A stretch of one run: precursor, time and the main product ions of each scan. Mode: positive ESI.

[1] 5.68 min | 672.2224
- strong, 40-100%: 346.0373, 329.0106, 301.0158
- medium, 10-40%: 426.0635, 344.0213, 303.0310, 302.0235, 248.0948
- weak, 0-10%: 300.0181, 287.0016, 222.1148, 221.1061, 220.0988, 207.0686

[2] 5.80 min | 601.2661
- strong, 40-100%: 287.0815, 212.0708, 198.0550
- medium, 10-40%: 569.2394, 480.1756, 408.1725, 347.1029, 333.0865, 315.0770
- weak, 0-10%: 541.2468, 468.1924, 364.1812, 305.0917, 180.0443

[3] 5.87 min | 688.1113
- strong, 40-100%: 100.0762
- medium, 10-40%: 229.0509, 219.9358, 185.0595
- weak, 0-10%: 521.7924, 342.9911, 305.0846, 298.0859, 283.0623, 280.0069, 268.0036, 237.0560, 199.0406, 154.0635

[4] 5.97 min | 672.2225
- strong, 40-100%: 346.0367, 329.0110, 301.0157
- medium, 10-40%: 426.0619, 344.0204, 303.0299, 302.0239, 248.0942, 218.0287
- weak, 0-10%: 347.0213, 303.3237, 237.9689, 222.1138, 220.0998

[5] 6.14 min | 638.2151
- strong, 40-100%: 385.0376, 303.0315
- medium, 10-40%: 357.0397, 303.3224, 301.0148, 291.1710, 270.9817, 209.1285, 207.0684, 191.0717, 181.1337, 83.0498
- weak, 0-10%: 222.1143, 206.0591

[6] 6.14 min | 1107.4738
- strong, 40-100%: 370.0350
- medium, 10-40%: 678.2104, 376.1846, 368.0379
- weak, 0-10%: 752.7266, 635.1613, 411.0562, 369.0376, 348.1905, 331.1626, 329.9102, 326.9935, 251.1372, 138.0529

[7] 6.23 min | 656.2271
- strong, 40-100%: 303.0319
- medium, 10-40%: 428.0804, 385.0376, 357.0420, 348.1812, 348.0542, 305.0107, 301.0155, 291.1697, 222.1165, 207.0678, 181.1337
- weak, 0-10%: 287.9832, 277.0160

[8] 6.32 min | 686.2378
- strong, 40-100%: 329.0106, 301.0159
- medium, 10-40%: 426.0639, 346.0374, 302.0239, 291.1704, 248.0944
- weak, 0-10%: 345.0432, 344.0208, 313.9875, 277.0164, 259.9892, 220.0996, 181.1337

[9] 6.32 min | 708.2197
- strong, 40-100%: 400.0454, 329.0106
- medium, 10-40%: 368.0196, 331.1627, 325.0130
- weak, 0-10%: 676.1906, 503.5001, 398.0430, 374.1699, 370.0342, 303.1684, 259.9893, 248.0950, 220.0988

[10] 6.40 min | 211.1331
- strong, 40-100%: 211.1317, 153.0911, 123.0807
- medium, 10-40%: 193.1586, 165.1273, 151.1123, 125.0963, 111.0446, 95.0858, 86.0971, 71.0497, 70.0657
- weak, 0-10%: 109.1018, 107.0858

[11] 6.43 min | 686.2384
- strong, 40-100%: 346.0371, 329.0110, 301.0158
- medium, 10-40%: 426.0631, 378.0629, 344.0218, 303.0319, 302.0251, 248.0947
- weak, 0-10%: 361.0404, 328.9677, 303.3382, 300.0177, 220.0992

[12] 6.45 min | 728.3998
- strong, 40-100%: 728.3993
- medium, 10-40%: 710.3875, 221.1166
- weak, 0-10%: 543.2911, 450.2326, 396.2263, 318.2336, 275.1402, 172.0915, 97.1050

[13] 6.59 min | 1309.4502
- strong, 40-100%: 385.0374, 383.0387, 303.0316, 301.0353, 291.1700
- medium, 10-40%: 638.2170, 636.2186, 428.0796, 426.0812, 357.0417, 355.0439, 209.1282, 207.0676, 181.1336

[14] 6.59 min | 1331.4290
- strong, 40-100%: 370.0351, 368.0370
- medium, 10-40%: 678.2097, 676.2111, 635.1616, 633.1699, 376.1839, 303.3254
- weak, 0-10%: 536.1133, 375.1761, 374.1713, 369.0380, 360.1548, 348.1896

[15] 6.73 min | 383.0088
- strong, 40-100%: 359.9929, 355.9613
- medium, 10-40%: 341.9826, 313.9860
- weak, 0-10%: 383.0100, 360.0385, 331.9579, 327.9671, 198.9960, 196.9804, 144.1734

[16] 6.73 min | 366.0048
- strong, 40-100%: 361.0003, 342.9901
- medium, 10-40%: 366.0099, 352.0001
- weak, 0-10%: 324.9765, 314.9818, 296.2341, 240.7318, 107.0930, 59.8934

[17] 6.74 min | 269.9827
- strong, 40-100%: 170.0213, 153.0187, 152.0112, 118.0416
- medium, 10-40%: 249.7697, 221.9488, 57.8974

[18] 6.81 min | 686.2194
- strong, 40-100%: 317.0285
- medium, 10-40%: 299.0180, 257.9921, 238.1102
- weak, 0-10%: 546.1879, 315.0121, 298.0102, 248.9781, 221.1074, 129.1567, 53.0607

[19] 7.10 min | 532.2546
- strong, 40-100%: 203.0703, 181.0498, 74.0971
- medium, 10-40%: 381.1327, 365.1391, 245.0823, 207.0653, 179.0699
- weak, 0-10%: 427.1389, 353.1399, 280.3112, 279.9097, 257.0826, 147.9522

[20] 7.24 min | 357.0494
- strong, 40-100%: 91.0578, 73.0474
- medium, 10-40%: 342.9965, 324.9865
- weak, 0-10%: 303.3424, 272.3142, 131.1461, 115.9549, 114.0737, 74.0971, 61.0111

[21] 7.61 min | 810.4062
- strong, 40-100%: 742.4159
- medium, 10-40%: 724.4019, 588.3115, 543.2945
- weak, 0-10%: 642.4286, 610.2952, 555.3285, 504.2417, 441.2472, 423.2397, 396.2259, 328.1621, 306.1468, 100.0762

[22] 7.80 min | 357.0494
- strong, 40-100%: 91.0579, 73.0475
- medium, 10-40%: 342.9960, 324.9843
- weak, 0-10%: 354.3416, 332.9021, 221.1189, 196.0236, 136.0928, 114.0733, 65.0651

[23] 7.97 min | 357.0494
- strong, 40-100%: 91.0579, 73.0474
- medium, 10-40%: 342.9963, 324.9871
- weak, 0-10%: 142.9642, 114.0731, 95.0495, 93.0376

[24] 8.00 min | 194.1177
- strong, 40-100%: 194.1179, 135.0443
- medium, 10-40%: 58.0659
- weak, 0-10%: 170.9736, 163.7931, 142.9785, 141.9705, 129.9927, 113.9490, 82.9339, 65.9822

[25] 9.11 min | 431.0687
- strong, 40-100%: 344.9761, 91.0579, 73.0474
- medium, 10-40%: 218.8017, 218.7774, 158.9645, 90.9770
- weak, 0-10%: 415.0351, 410.8165, 224.8862, 223.9880, 178.2307, 114.0741, 73.9084

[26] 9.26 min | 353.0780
- strong, 40-100%: 285.0100, 91.0579, 73.0474
- medium, 10-40%: 114.0738, 69.0343
- weak, 0-10%: 336.0812, 287.0493, 268.9793, 217.0069, 165.0551, 102.0871

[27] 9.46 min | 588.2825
- strong, 40-100%: 280.1082
- medium, 10-40%: 265.0850, 218.8219
- weak, 0-10%: 538.5433, 487.1439, 303.3161

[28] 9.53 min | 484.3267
- strong, 40-100%: 74.0971
- medium, 10-40%: 217.7622
- weak, 0-10%: 316.7810, 303.3307, 227.8207, 168.9957, 159.8293, 57.0705

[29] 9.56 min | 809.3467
- strong, 40-100%: 741.3586
- medium, 10-40%: 630.2891, 584.2845, 405.2107
- weak, 0-10%: 763.3389, 541.2432, 513.2473, 474.2074, 427.1929, 363.1648, 317.1591, 294.1431, 205.0952, 174.0506

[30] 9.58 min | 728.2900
- strong, 40-100%: 432.2354, 318.2036
- medium, 10-40%: 404.2371, 372.2141, 303.3356, 248.1255, 190.0841
- weak, 0-10%: 285.2931, 135.0522, 81.1139, 66.0463

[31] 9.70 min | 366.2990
- strong, 40-100%: 366.2980
- medium, 10-40%: 303.3422, 74.0969
- weak, 0-10%: 287.7211, 121.1012

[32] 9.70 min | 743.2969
- strong, 40-100%: 345.0055, 301.0161, 220.0995
- medium, 10-40%: 442.0589, 363.0168, 326.9953, 264.0887
- weak, 0-10%: 580.6864, 344.0110, 343.0069, 300.0212, 236.0952, 101.9767, 74.0972

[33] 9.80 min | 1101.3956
- strong, 40-100%: 847.4449
- medium, 10-40%: 617.3309, 325.1258
- weak, 0-10%: 1101.3961, 669.3658, 601.3369, 599.3185, 505.2410, 327.1575, 276.9406, 271.1156, 201.0733, 167.0684, 165.0526

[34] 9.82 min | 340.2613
- strong, 40-100%: 98.9846, 74.0971
- medium, 10-40%: 57.0706
- weak, 0-10%: 155.0469

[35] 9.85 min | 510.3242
- strong, 40-100%: 74.0971
- medium, 10-40%: 57.0706
- weak, 0-10%: 486.9775, 457.4070, 316.1419, 303.3228, 199.8168, 158.0591, 141.0375, 133.9134, 116.1363

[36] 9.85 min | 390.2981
- strong, 40-100%: 390.3000
- medium, 10-40%: 303.3328, 74.0972
- weak, 0-10%: 185.1303

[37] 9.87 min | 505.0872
- strong, 40-100%: 418.9955, 167.0554, 91.0579
- medium, 10-40%: 402.9635, 400.9844, 217.2614, 149.0448, 73.0475
- weak, 0-10%: 419.0605, 344.9750, 303.3258, 190.0722, 114.0733

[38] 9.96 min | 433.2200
- strong, 40-100%: 433.2199
- medium, 10-40%: 346.9735, 91.0578, 73.0474, 71.0860
- weak, 0-10%: 181.8361, 149.0234, 120.8487, 85.1017, 57.0706

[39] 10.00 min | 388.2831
- strong, 40-100%: 388.2829
- medium, 10-40%: 217.1257, 184.8887
- weak, 0-10%: 303.3201, 252.8749, 202.9861, 74.0970, 50.0164

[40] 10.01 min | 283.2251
- strong, 40-100%: 283.2256
- medium, 10-40%: 89.0603, 69.0705
- weak, 0-10%: 175.9639, 109.1012, 95.0863, 81.0702

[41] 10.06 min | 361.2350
- strong, 40-100%: 361.2346, 333.1121
- medium, 10-40%: 318.0883
- weak, 0-10%: 346.0844, 331.0586, 329.0811, 315.0996, 303.0646, 301.0861, 290.0942, 275.0716, 249.1096, 219.0760, 62.9824

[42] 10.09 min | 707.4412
- strong, 40-100%: 493.3155, 461.2866
- medium, 10-40%: 689.3851, 675.4052

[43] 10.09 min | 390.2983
- strong, 40-100%: 390.3001
- medium, 10-40%: 74.0969
- weak, 0-10%: 303.3229, 272.3332, 135.9427, 60.0082

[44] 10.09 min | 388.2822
- strong, 40-100%: 388.2834
- medium, 10-40%: 184.8895, 74.0971
- weak, 0-10%: 359.2151, 303.3222, 252.8744, 229.2917, 89.0599

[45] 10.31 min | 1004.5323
- strong, 40-100%: 936.5449
- medium, 10-40%: 636.3116, 429.2615, 409.2350, 397.2348, 345.2045, 214.0453, 213.0372, 174.0502
- weak, 0-10%: 618.3041, 453.2245, 441.2621, 427.2460, 209.0420

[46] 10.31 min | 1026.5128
- strong, 40-100%: 397.2350
- medium, 10-40%: 636.3125, 451.2434, 429.2617, 419.2162, 214.0448, 213.0376, 202.0453, 174.0505
- weak, 0-10%: 618.3007, 596.3204, 240.0218, 236.0277, 172.0343

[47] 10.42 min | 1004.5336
- strong, 40-100%: 936.5448
- medium, 10-40%: 636.3100, 429.2616, 419.2176, 409.2324, 397.2345, 345.2043, 214.0450, 213.0370, 174.0506
- weak, 0-10%: 596.3185, 453.2251, 451.2419, 209.0428

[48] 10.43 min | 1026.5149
- strong, 40-100%: 397.2351
- medium, 10-40%: 636.3085, 451.2410, 429.2606, 419.2176, 214.0442, 213.0361, 202.0445, 174.0499
- weak, 0-10%: 618.3011, 436.1782, 427.2423, 172.0337, 131.0079

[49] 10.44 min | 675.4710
- strong, 40-100%: 675.4712
- medium, 10-40%: 368.2567, 340.2244, 326.2086
- weak, 0-10%: 657.4653, 619.4127, 397.2838, 354.2402, 345.1933, 313.2012, 255.1716, 164.1047, 136.0744, 75.0502

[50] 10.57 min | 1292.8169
- strong, 40-100%: 1224.8307, 1134.7245
- medium, 10-40%: 1112.7452
- weak, 0-10%: 1206.8131, 1196.8250, 1084.7371, 939.5945, 858.5736, 832.5551, 787.5354, 646.4214, 575.3870, 136.0870, 126.0763

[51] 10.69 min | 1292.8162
- strong, 40-100%: 1224.8308
- medium, 10-40%: 1134.7239, 1112.7419, 1084.7461
- weak, 0-10%: 1206.8212, 1196.8356, 1178.8231, 832.5630, 787.5390, 646.4262, 575.3838, 561.3762, 377.2547, 136.0876

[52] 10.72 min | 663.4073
- strong, 40-100%: 663.3983, 645.3961
- medium, 10-40%: 627.3829, 479.2967, 461.2902
- weak, 0-10%: 538.0822, 501.3161, 122.1592, 62.9139

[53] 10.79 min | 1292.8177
- strong, 40-100%: 1224.8315, 1134.7247
- medium, 10-40%: 1112.7415, 1084.7448
- weak, 0-10%: 1206.8176, 1196.8409, 832.5686, 787.5493, 646.4297, 575.3882, 377.2547, 136.0877

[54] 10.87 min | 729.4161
- strong, 40-100%: 729.4159
- medium, 10-40%: 697.3893, 679.3787
- weak, 0-10%: 711.4088, 493.3107, 483.3177, 461.2879, 445.2570, 389.2328, 218.8170, 187.0348, 167.0553, 81.0440, 74.0972

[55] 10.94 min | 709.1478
- strong, 40-100%: 709.1487, 677.4131
- weak, 0-10%: 676.4105, 485.3178, 463.2937, 445.2845, 444.2808, 419.9293, 303.3325

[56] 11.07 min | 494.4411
- strong, 40-100%: 74.0970
- medium, 10-40%: 57.0706
- weak, 0-10%: 484.1080, 315.0482, 303.3340

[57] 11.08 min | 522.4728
- strong, 40-100%: 74.0970
- medium, 10-40%: 216.8483, 57.0706
- weak, 0-10%: 368.9188, 313.1902, 303.3167, 255.9220, 252.1218, 163.9262, 72.0711

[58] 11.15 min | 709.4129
- strong, 40-100%: 691.4028
- medium, 10-40%: 677.4083, 477.2831, 459.2700, 303.3152
- weak, 0-10%: 673.3856, 499.3011, 303.3477, 148.8820, 75.9684

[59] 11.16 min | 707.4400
- strong, 40-100%: 707.4322, 675.4077
- medium, 10-40%: 689.4114, 461.2862
- weak, 0-10%: 483.3085, 443.2799, 218.7629, 75.0432

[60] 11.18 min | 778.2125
- strong, 40-100%: 359.0288, 355.0703, 299.0620, 285.0095, 225.0432, 223.0639, 91.0579
- medium, 10-40%: 429.0854, 281.0520, 167.0548, 73.0474
- weak, 0-10%: 297.0817, 227.0219, 114.0737

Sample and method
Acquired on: Q Exactive HF
Study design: A mixture of natural product standards was analysed with three acquisition modes: data-dependent MS/MS, data-independent (SWATH) and all-ion fragmentation. The design compares acquisition methods with triplicate injections.
Preparation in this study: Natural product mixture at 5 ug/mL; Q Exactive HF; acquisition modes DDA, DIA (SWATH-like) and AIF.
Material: mixture of natural product standards
Dose: 5 ug/mL
Method: data-dependent acquisition (DDA), Q Exactive HF
Run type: standard
Study: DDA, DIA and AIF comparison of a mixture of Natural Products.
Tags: DDA MS/MS, DIA, AIF, Natural Products
